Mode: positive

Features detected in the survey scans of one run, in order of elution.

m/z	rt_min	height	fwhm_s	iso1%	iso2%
169.046	0.31	3.6e4	2	15	-
141.052	0.31	3.5e4	2	-	-
146.031	0.31	2.7e4	2	-	-
262.010	0.31	2.6e4	1	-	-
82.014	0.31	2.3e4	2	13	-
151.036	0.31	2.2e4	2	-	-
239.969	0.31	2.0e4	2	-	-
302.039	0.31	2.0e4	1	-	-
198.941	0.31	1.8e4	2	-	-
124.041	0.31	1.4e4	2	-	-
125.037	0.31	1.2e4	2	-	-
100.548	0.31	1.1e4	2	-	-
149.953	0.31	1.0e4	2	-	-
341.104	0.31	8.8e3	2	-	-
323.094	0.31	5.8e3	2	-	-
283.944	0.31	5.8e3	1	-	-
126.998	0.31	5.7e3	2	-	-
168.566	0.31	5.3e3	2	-	-
240.968	0.31	5.0e3	2	-	-
177.572	0.31	4.8e3	2	-	-
164.067	0.31	4.4e3	2	-	-
245.234	0.31	3.9e3	2	-	-
153.949	0.31	3.9e3	3	-	-
342.104	0.31	1.1e4	2	-	-
216.950	0.31	6.9e3	2	-	-
84.080	0.32	1.9e4	1	-	-
218.154	0.32	5.9e3	5	-	-
420.972	0.32	3.8e4	1	-	-
191.077	0.32	3.4e4	2	-	-
304.896	0.32	2.9e4	1	12	-
156.076	0.32	2.8e4	1	-	-
505.098	0.32	1.8e4	1	-	-
436.947	0.32	1.5e4	1	-	-
321.033	0.32	9.5e3	1	-	-
343.029	0.33	3.7e4	1	-	-
336.846	0.33	3.6e4	1	-	-
594.916	0.33	3.5e4	1	-	-
578.942	0.33	2.8e4	1	-	-
510.955	0.33	2.6e4	1	-	-
526.928	0.33	2.2e4	1	-	-
291.015	0.33	2.1e4	1	-	-
459.105	0.33	1.6e4	1	-	-
376.975	0.33	1.3e4	2	-	-
562.965	0.33	1.2e4	1	-	-
361.002	0.33	1.1e4	1	-	-
442.963	0.33	1.0e4	1	-	-
472.822	0.33	1.0e4	1	-	-
475.078	0.33	8.7e3	1	-	-
174.938	0.33	7.8e3	2	-	-
612.890	0.33	7.5e3	1	-	-
200.042	0.33	6.8e3	2	-	-
540.812	0.33	6.1e3	1	-	-
388.859	0.33	5.4e3	1	-	-
512.954	0.33	5.1e3	1	-	-
404.833	0.33	4.5e3	1	-	-
178.059	0.33	4.2e3	2	-	-
433.003	0.33	3.9e3	2	-	-
442.798	0.33	3.9e4	1	-	-
276.875	0.33	3.7e4	1	-	-
526.762	0.33	3.1e4	1	-	-
562.803	0.33	2.8e4	1	-	-
358.838	0.33	2.8e4	1	-	-
578.777	0.33	2.5e4	1	-	-
512.784	0.33	2.4e4	1	-	-
292.848	0.33	2.3e4	1	-	-
342.862	0.33	2.2e4	1	-	-
428.824	0.33	1.8e4	1	-	-
402.982	0.33	1.7e4	1	-	-
387.009	0.33	1.7e4	1	-	-
390.950	0.33	1.7e4	1	-	-
124.922	0.33	1.7e4	1	-	-
306.988	0.33	1.4e4	1	-	-
219.083	0.33	1.3e4	1	-	-
528.762	0.33	1.3e4	1	-	-
444.798	0.33	1.3e4	1	-	-
594.749	0.33	1.1e4	1	-	-
319.021	0.33	7.4e3	1	-	-
197.101	0.33	6.3e3	2	-	-
371.031	0.33	5.2e3	1	-	-
179.092	0.33	4.5e3	2	-	-
392.949	0.33	4.3e3	2	-	-
106.951	0.33	3.8e3	1	-	-
151.952	0.34	3.0e4	1	-	-
181.962	0.34	2.9e4	1	-	-
213.077	0.34	1.9e4	2	-	-
196.879	0.34	2.7e4	1	-	-
236.992	0.34	2.5e4	2	-	-
203.933	0.34	1.8e4	1	-	-
214.851	0.34	7.9e3	1	-	-
180.904	0.34	6.6e3	1	-	-
364.908	0.35	3.8e4	2	8	29
459.043	0.35	3.4e4	1	-	-
185.960	0.35	1.6e4	2	-	-
162.956	0.35	1.3e4	2	-	-
537.199	0.35	1.3e4	1	-	-
461.039	0.35	5.3e3	1	-	-
348.933	0.35	3.3e4	2	-	-
158.093	0.35	2.8e4	2	-	-
221.020	0.35	2.3e4	1	-	-
443.066	0.35	2.0e4	2	-	-
